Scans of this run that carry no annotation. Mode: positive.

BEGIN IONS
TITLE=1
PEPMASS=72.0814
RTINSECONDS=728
53.0393 2
55.0185 3
55.0549 44
56.0502 3
57.0580 14
70.0658 2
72.0813 100
END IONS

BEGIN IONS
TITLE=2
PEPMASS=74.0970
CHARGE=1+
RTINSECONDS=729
56.0502 24
57.0341 11
57.0454 6
57.0705 1
70.0656 1
74.0969 100
END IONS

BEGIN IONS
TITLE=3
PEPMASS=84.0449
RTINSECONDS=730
55.0550 6
56.0502 84
67.0548 5
69.0577 2
70.0910 2
82.0657 2
84.0448 100
END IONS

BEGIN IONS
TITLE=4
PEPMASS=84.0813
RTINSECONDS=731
55.0549 2
56.0501 25
67.0547 2
84.0811 100
END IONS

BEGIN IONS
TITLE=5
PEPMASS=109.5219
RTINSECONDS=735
68.9938 2
69.0452 2
72.9376 5
77.0015 2
77.9992 54
82.0655 2
86.0067 4
87.0044 100
90.9479 4
96.0098 4
END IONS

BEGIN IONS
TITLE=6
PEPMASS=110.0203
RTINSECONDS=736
68.9940 2
69.0452 3
72.9375 4
77.9992 54
87.0044 100
90.9479 4
96.0095 4
110.0200 4
END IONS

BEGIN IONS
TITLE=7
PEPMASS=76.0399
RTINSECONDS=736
58.0294 12
58.0658 100
59.0373 26
76.0398 66
END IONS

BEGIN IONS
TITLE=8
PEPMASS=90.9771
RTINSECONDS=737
65.0392 9
71.0688 7
73.0846 100
END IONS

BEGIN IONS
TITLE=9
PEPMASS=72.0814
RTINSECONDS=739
53.0392 2
55.0186 2
55.0549 46
56.0501 3
57.0579 14
70.0657 2
72.0813 100
END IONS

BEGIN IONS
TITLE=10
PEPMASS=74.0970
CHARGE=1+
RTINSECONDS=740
56.0501 26
57.0341 11
57.0454 6
70.0657 1
74.0969 100
END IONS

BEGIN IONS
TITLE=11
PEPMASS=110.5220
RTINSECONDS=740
77.9992 16
78.9994 17
87.0044 29
88.0046 100
97.0098 24
END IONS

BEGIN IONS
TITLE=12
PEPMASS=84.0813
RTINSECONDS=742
55.0549 2
56.0502 25
67.0548 2
82.0657 1
84.0812 100
END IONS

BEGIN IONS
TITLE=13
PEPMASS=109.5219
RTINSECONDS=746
68.9940 2
72.9375 4
77.9992 52
86.0068 3
87.0044 100
90.9481 3
96.0097 3
END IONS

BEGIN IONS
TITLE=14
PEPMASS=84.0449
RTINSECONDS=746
55.0549 6
56.0502 81
67.0548 6
84.0448 100
END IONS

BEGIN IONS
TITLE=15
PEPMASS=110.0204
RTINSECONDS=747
69.0452 2
72.9377 3
77.9992 50
87.0044 100
90.9479 3
96.0096 5
99.0138 2
110.0202 3
END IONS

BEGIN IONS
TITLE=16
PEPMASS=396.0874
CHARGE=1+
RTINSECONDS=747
62.9823 21
104.0085 16
104.9924 42
132.9869 9
144.0397 9
172.0343 7
216.0239 35
268.0789 2
286.0887 4
290.0590 3
336.0656 100
396.0861 54
END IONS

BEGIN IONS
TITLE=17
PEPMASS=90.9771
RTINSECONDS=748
65.0391 10
71.0166 4
71.0689 7
73.0846 100
END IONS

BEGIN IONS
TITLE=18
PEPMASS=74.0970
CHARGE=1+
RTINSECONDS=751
56.0501 27
57.0342 12
57.0454 6
74.0969 100
END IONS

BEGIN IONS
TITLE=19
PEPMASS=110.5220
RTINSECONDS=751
77.9992 15
78.9993 16
87.0044 28
88.0045 100
97.0098 22
END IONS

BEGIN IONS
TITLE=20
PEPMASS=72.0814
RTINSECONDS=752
53.0392 2
55.0185 3
55.0549 46
56.0501 3
57.0579 14
70.0656 1
72.0812 100
END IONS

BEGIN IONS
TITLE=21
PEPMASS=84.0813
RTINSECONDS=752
55.0549 2
56.0501 24
67.0547 2
82.0654 1
84.0811 100
END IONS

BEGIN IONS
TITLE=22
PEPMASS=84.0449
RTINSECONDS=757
55.0549 6
56.0502 88
57.0535 2
67.0548 7
69.0580 2
82.0655 2
84.0448 100
END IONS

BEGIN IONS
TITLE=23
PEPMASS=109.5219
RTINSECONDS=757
69.0453 3
72.9375 5
77.9992 54
86.0068 4
87.0044 100
90.9479 3
96.0095 4
END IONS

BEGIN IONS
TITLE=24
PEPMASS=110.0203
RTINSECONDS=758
69.0453 3
72.9375 4
77.9992 56
87.0044 100
90.9481 3
96.0096 5
110.0201 4
END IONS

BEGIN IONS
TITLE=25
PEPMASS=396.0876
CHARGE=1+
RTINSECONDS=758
62.9824 18
104.0086 15
104.9924 33
132.9870 8
144.0394 8
172.0341 7
216.0241 42
268.0793 6
336.0655 100
396.0865 50
END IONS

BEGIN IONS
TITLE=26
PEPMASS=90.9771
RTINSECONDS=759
65.0391 8
71.0689 8
73.0846 100
END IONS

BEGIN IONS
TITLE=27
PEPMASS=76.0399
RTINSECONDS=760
56.0501 2
58.0293 12
58.0658 100
59.0372 25
76.0397 65
END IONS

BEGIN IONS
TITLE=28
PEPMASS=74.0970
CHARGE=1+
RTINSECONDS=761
56.0501 30
57.0341 12
57.0454 6
74.0969 100
END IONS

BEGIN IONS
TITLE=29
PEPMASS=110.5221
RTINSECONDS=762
77.9992 17
78.9994 15
87.0044 33
88.0046 100
97.0098 17
END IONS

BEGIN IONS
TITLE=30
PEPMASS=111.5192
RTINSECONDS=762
69.0451 3
78.9993 17
79.9970 8
88.0046 100
89.0023 54
95.0243 7
97.0097 21
98.0074 14
100.0140 2
END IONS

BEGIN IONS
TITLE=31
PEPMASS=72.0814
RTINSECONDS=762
53.0393 2
55.0185 2
55.0549 42
56.0501 3
57.0579 13
70.0656 2
72.0813 100
END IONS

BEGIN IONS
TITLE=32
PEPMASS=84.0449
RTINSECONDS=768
55.0549 7
56.0501 85
67.0548 7
69.9065 3
82.0656 2
84.0448 100
END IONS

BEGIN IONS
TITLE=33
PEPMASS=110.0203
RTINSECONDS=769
69.0452 3
72.9375 4
77.9992 51
87.0043 100
90.9480 3
96.0094 5
110.0201 4
END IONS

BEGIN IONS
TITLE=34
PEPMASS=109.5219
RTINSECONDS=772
69.0451 3
72.9375 3
77.9992 56
86.0066 4
87.0043 100
90.9480 3
96.0094 4
END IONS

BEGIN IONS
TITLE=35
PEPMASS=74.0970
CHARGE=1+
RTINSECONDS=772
56.0501 30
57.0341 13
57.0454 6
70.0655 1
74.0969 100
END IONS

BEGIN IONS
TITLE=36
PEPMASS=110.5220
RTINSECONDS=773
77.9992 20
78.9994 17
87.0044 35
88.0046 100
97.0098 19
END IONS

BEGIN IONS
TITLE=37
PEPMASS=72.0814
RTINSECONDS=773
53.0393 2
55.0186 2
55.0549 44
56.0502 3
57.0580 13
70.0657 2
72.0813 100
END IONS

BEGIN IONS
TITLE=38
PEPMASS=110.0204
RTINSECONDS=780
69.0453 2
72.9376 4
77.9992 56
87.0044 100
90.9479 2
96.0095 4
110.0200 3
END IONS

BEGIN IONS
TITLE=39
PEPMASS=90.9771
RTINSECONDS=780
65.0390 6
69.8879 3
69.8920 6
71.0689 9
72.0812 2
73.0846 100
END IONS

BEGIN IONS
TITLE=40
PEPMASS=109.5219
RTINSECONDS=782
68.9939 2
69.0453 3
72.9375 5
77.9992 53
86.0068 3
87.0044 100
90.9480 2
96.0095 4
END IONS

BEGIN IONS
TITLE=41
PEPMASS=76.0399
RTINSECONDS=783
58.0295 14
58.0658 100
59.0372 40
71.2230 2
76.0398 72
END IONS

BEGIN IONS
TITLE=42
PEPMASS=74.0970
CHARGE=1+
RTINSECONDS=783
56.0502 29
57.0342 12
57.0454 6
57.0706 1
74.0969 100
END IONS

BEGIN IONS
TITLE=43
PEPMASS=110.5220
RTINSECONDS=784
72.9375 2
77.9992 17
78.9994 14
87.0044 35
88.0046 100
97.0098 20
END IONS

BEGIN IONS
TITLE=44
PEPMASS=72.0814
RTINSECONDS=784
53.0393 2
55.0185 2
55.0549 43
56.0501 3
57.0580 14
70.0657 2
72.0813 100
END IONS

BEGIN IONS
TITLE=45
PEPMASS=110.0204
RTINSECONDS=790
72.9375 4
77.9992 53
87.0043 100
90.9480 3
96.0096 4
110.0201 4
END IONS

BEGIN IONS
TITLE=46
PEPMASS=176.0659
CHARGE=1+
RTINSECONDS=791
58.0659 7
70.0656 10
72.0814 10
86.0601 9
107.9669 10
113.9635 8
115.0751 8
119.0729 8
130.0657 8
130.0973 7
134.0713 9
135.0436 22
158.0811 10
176.0665 100
END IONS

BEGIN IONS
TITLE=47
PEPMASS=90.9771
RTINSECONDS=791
65.0391 7
71.0690 9
73.0401 2
73.0846 100
END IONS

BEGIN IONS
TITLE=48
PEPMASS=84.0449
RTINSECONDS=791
55.0549 6
56.0502 84
67.0548 6
82.0655 2
84.0448 100
END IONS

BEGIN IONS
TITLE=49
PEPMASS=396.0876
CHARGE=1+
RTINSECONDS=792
62.9824 19
70.9546 2
104.0086 10
104.9924 33
132.9873 9
144.0393 11
172.0345 9
216.0240 39
268.0788 2
286.0889 4
290.0618 2
314.0839 2
336.0657 100
396.0871 44
END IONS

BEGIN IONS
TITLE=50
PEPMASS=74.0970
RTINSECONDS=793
56.0502 29
57.0341 12
57.0454 5
57.0705 1
70.0656 1
74.0969 100
END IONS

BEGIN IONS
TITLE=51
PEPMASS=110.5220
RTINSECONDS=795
72.9376 2
77.9992 19
78.9994 16
87.0044 37
88.0046 100
97.0098 16
END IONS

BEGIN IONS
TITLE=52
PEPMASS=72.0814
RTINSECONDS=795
53.0393 2
55.0185 2
55.0549 43
56.0502 3
57.0580 13
70.0656 2
72.0813 100
END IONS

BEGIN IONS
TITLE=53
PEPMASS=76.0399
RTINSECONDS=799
58.0293 12
58.0657 100
59.0372 44
76.0397 70
END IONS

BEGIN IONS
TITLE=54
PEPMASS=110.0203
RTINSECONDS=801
69.0453 2
72.9376 4
77.9992 59
87.0044 100
90.9481 3
96.0094 3
110.0200 3
END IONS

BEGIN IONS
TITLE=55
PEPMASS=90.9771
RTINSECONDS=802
65.0390 11
71.0690 7
73.0846 100
END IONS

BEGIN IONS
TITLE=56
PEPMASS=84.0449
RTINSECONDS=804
55.0549 6
56.0501 94
67.0547 6
69.0580 2
84.0448 100
END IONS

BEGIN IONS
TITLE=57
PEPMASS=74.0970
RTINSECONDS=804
56.0502 30
57.0342 13
57.0454 6
57.0705 1
70.0656 1
74.0969 100
END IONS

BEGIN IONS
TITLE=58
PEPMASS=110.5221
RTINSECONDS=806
57.9355 2
72.9374 2
77.9992 23
78.9993 17
87.0044 45
88.0046 100
97.0098 21
END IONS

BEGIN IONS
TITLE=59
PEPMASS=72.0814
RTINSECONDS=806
53.0393 2
55.0185 2
55.0549 41
56.0502 3
57.0579 12
70.0657 2
72.0813 100
END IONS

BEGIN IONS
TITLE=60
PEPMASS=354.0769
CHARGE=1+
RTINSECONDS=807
62.9823 15
64.9780 2
72.0812 5
104.0084 8
104.9924 20
132.9870 86
144.0395 2
146.0188 11
172.0337 2
216.0238 12
226.0689 8
244.0786 38
336.0648 24
354.0759 100
END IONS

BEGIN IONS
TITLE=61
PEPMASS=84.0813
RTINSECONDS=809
55.0550 2
56.0501 24
67.0548 2
82.0655 1
84.0811 100
END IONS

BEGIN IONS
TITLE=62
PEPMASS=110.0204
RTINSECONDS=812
68.9937 3
69.0453 2
72.9375 5
77.9992 56
87.0044 100
90.9479 3
96.0094 5
110.0201 4
END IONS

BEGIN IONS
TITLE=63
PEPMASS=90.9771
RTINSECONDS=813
65.0391 10
71.0689 7
73.0846 100
END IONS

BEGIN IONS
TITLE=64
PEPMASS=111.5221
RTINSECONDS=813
57.9354 2
69.0452 3
78.9993 11
79.9971 6
88.0046 100
89.0023 61
95.0243 8
97.0098 21
98.0075 13
100.0146 3
END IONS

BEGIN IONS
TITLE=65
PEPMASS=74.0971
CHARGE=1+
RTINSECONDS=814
56.0501 31
57.0341 14
57.0454 6
70.0656 1
74.0969 100
END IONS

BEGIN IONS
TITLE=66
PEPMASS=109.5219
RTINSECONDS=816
68.9940 2
69.0453 2
69.8912 2
72.9375 5
77.9992 52
86.0067 3
87.0044 100
90.9481 3
96.0095 3
END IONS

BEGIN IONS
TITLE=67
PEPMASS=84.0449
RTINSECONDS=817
55.0549 8
56.0501 92
57.0535 2
67.0548 7
69.0578 3
84.0447 100
END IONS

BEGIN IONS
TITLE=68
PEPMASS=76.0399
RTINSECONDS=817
58.0294 11
58.0658 100
59.0372 39
76.0397 74
END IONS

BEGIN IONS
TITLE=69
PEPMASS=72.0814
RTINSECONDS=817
53.0392 2
55.0185 2
55.0549 41
56.0501 3
57.0579 13
70.0656 2
72.0812 100
END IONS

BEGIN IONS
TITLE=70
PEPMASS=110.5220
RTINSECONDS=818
72.9375 3
77.9992 23
78.9994 14
87.0043 43
88.0045 100
97.0097 19
END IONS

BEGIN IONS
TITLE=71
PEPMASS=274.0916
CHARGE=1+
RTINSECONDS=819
60.0449 17
67.0547 12
96.0446 14
121.0284 100
123.0441 11
150.0546 12
151.0386 20
167.0335 40
176.1429 26
178.0498 10
179.0333 15
196.0599 11
197.0442 33
274.0904 53
END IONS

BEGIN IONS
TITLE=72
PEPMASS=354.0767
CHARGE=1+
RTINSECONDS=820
62.9823 13
72.0812 6
104.0086 10
104.9925 26
132.9870 83
144.0394 5
146.0187 14
172.0339 5
206.0393 2
216.0235 15
226.0680 9
244.0785 35
336.0652 25
354.0760 100
END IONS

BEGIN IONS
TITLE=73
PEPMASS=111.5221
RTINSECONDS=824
57.9354 2
69.0452 3
78.9993 13
79.9970 7
88.0046 100
89.0023 59
95.0243 8
97.0098 21
98.0075 12
100.0147 3
END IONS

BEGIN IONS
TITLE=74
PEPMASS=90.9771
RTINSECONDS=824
65.0390 8
71.0690 6
73.0846 100
90.9770 3
END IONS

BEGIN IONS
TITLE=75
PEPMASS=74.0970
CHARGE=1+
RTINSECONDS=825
56.0501 32
57.0341 14
57.0454 6
57.0706 1
70.0656 1
74.0969 100
END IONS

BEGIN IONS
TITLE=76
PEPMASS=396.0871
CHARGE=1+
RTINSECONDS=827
62.9824 18
104.0082 10
104.9924 39
132.9870 10
144.0396 9
172.0340 7
216.0237 40
268.0789 3
286.0888 6
314.0823 3
336.0652 100
396.0862 60
END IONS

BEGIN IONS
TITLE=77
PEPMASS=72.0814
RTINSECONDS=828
53.0393 2
55.0185 3
55.0549 42
56.0501 3
57.0579 13
70.0657 2
72.0812 100
END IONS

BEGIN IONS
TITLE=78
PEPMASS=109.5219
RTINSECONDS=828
68.9939 2
69.0451 3
72.9377 4
77.9991 54
86.0067 4
87.0043 100
90.9478 3
96.0097 3
END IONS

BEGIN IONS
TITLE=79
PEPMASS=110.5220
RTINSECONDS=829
72.9376 3
77.9992 27
78.9994 16
87.0044 42
88.0045 100
96.0094 2
97.0097 21
END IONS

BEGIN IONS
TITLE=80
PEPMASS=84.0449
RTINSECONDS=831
55.0549 7
56.0501 88
57.0535 2
67.0548 7
82.0654 2
84.0448 100
END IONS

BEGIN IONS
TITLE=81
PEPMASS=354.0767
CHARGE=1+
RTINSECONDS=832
62.9823 14
64.9778 2
72.0812 8
104.0084 9
104.9924 24
132.9870 91
144.0389 2
146.0185 12
172.0342 7
216.0237 13
226.0673 10
244.0782 42
336.0651 27
354.0757 100
END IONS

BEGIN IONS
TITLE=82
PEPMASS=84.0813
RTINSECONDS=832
55.0549 2
56.0501 24
67.0547 2
82.0654 1
84.0811 100
END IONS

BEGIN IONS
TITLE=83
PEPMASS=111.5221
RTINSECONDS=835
69.0452 3
78.9993 13
79.9970 9
88.0046 100
89.0023 62
95.0243 8
97.0098 20
98.0074 12
100.0146 3
END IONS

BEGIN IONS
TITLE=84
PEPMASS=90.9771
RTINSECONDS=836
65.0391 10
71.0689 3
73.0846 100
END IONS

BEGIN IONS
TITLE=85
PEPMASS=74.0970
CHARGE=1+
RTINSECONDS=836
56.0501 30
57.0341 13
57.0453 6
70.0657 1
74.0969 100
END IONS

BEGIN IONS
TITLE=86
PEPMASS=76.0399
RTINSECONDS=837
58.0294 12
58.0658 100
59.0372 32
76.0398 60
END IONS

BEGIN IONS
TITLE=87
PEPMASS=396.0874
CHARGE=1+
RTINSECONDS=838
62.9822 24
104.0083 15
104.9924 43
132.9874 10
144.0393 10
172.0336 7
216.0236 39
286.0896 5
290.0608 2
336.0654 100
396.0866 52
END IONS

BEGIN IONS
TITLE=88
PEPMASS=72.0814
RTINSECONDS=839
53.0393 2
55.0185 2
55.0549 42
56.0501 3
57.0579 12
70.0657 2
72.0813 100
END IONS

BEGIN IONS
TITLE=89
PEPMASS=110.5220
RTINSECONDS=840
69.0453 3
72.9375 3
77.9992 26
78.9994 17
83.0607 2
87.0044 47
88.0045 100
90.9480 2
97.0097 20
END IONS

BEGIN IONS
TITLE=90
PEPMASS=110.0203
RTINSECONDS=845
68.9938 2
69.0452 3
72.9375 4
77.9992 54
87.0044 100
90.9480 3
96.0096 4
110.0200 3
END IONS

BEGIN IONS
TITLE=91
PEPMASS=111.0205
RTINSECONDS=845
78.9993 17
88.0046 100
97.0098 21
111.0204 4
END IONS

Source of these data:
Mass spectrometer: Q Exactive Plus
Run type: blank
Method: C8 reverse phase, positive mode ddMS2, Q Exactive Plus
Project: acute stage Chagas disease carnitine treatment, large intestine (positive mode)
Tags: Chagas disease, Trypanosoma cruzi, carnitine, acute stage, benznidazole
